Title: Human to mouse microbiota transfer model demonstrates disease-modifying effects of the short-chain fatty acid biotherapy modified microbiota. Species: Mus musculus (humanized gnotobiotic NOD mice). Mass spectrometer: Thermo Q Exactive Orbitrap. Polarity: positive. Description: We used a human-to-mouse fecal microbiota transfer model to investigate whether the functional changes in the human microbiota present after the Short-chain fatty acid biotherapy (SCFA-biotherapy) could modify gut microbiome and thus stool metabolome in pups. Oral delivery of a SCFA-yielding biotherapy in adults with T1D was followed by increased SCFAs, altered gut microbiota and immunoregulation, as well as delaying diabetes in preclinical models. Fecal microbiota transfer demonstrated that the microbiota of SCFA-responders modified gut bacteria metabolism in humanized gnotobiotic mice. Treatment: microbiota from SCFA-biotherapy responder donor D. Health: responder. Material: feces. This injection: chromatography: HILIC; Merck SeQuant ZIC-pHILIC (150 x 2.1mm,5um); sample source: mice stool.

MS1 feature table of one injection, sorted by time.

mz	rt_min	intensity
327.1913	20.55	2.9e6
356.1818	20.55	2.5e6
149.1076	20.55	2.4e6
219.1706	20.55	2.2e6
217.1551	20.55	2.2e6
437.2036	20.55	2.0e6
152.1503	20.55	1.9e6
104.0953	20.55	1.8e6
359.1632	20.55	1.1e6
151.6532	20.57	1.7e6
343.2058	20.57	1.6e6
340.1394	20.57	1.5e6
153.1026	20.58	3.6e6
451.2555	20.58	3.0e6
191.1395	20.58	1.8e6
383.2283	20.60	4.3e6
340.1872	20.60	2.8e6
272.1726	20.63	1.4e6
97.9914	20.64	5.6e6
151.6021	20.64	4.1e6
315.1552	20.64	3.7e6
251.1393	20.64	2.1e6
371.1814	20.64	1.8e6
310.1765	20.66	3.0e6
228.1341	20.66	1.6e6
105.1044	20.66	1.1e6
367.2343	20.68	6.1e6
104.0993	20.68	1.8e6
409.2444	20.68	1.3e6
104.1141	20.68	1.2e6
377.2187	20.69	5.0e6
341.2189	20.69	4.3e6
407.2292	20.69	2.8e6
293.1604	20.69	2.6e6
316.1864	20.69	2.5e6
281.1500	20.69	1.9e6
345.1659	20.69	1.9e6
361.1756	20.69	1.3e6
159.6234	20.69	1.1e6
481.2146	20.71	1.4e6
324.1919	20.72	2.7e6
200.1400	20.72	1.6e6
117.5839	20.72	1.3e6
104.1158	20.74	1.7e6
364.1868	20.75	1.9e6
416.2035	20.77	4.0e6
278.1868	20.77	1.2e6
273.1276	20.77	1.1e6
249.1813	20.80	2.9e6
249.1452	20.80	1.2e6
411.2358	20.82	5.9e6
147.1132	20.82	2.6e6
326.1712	20.82	1.3e6
123.0918	20.83	5.2e6
250.1556	20.83	3.6e6
272.1972	20.83	2.5e6
165.1027	20.83	1.9e6
316.1617	20.86	2.4e6
228.1702	20.86	1.2e6
401.2416	20.88	4.5e6
413.2517	20.88	2.9e6
431.2624	20.88	2.0e6
402.2218	20.90	1.8e6
263.1394	20.90	1.2e6
298.1887	20.91	4.3e6
270.1442	20.91	3.7e6
336.1736	20.91	1.4e6
255.6558	20.91	1.1e6
283.1656	20.93	3.0e6
355.2343	20.93	2.9e6
287.6695	20.93	2.7e6
301.1879	20.93	2.4e6
527.2360	20.93	1.2e6
382.1977	20.94	4.3e6
272.1609	20.94	1.4e6
347.1816	20.96	4.2e6
352.1869	20.96	3.9e6
362.2041	20.96	3.0e6
138.1119	20.96	1.4e6
266.1492	20.97	5.3e6
415.2062	20.97	3.5e6
470.3709	20.97	1.8e6
327.2037	20.99	1.6e6
391.2164	21.01	1.3e6
274.2130	21.02	5.1e6
303.1689	21.02	1.7e6
343.1867	21.04	4.9e6
262.1554	21.04	2.8e6
370.1975	21.04	2.6e6
384.2282	21.04	2.3e6
455.2431	21.04	1.2e6
224.1400	21.05	4.7e6
288.0936	21.05	3.9e6
458.2237	21.05	3.7e6
130.0865	21.05	3.2e6
325.1884	21.05	2.1e6
373.1967	21.05	1.9e6
341.1709	21.05	1.7e6
429.2463	21.07	3.3e6
254.1502	21.07	1.2e6
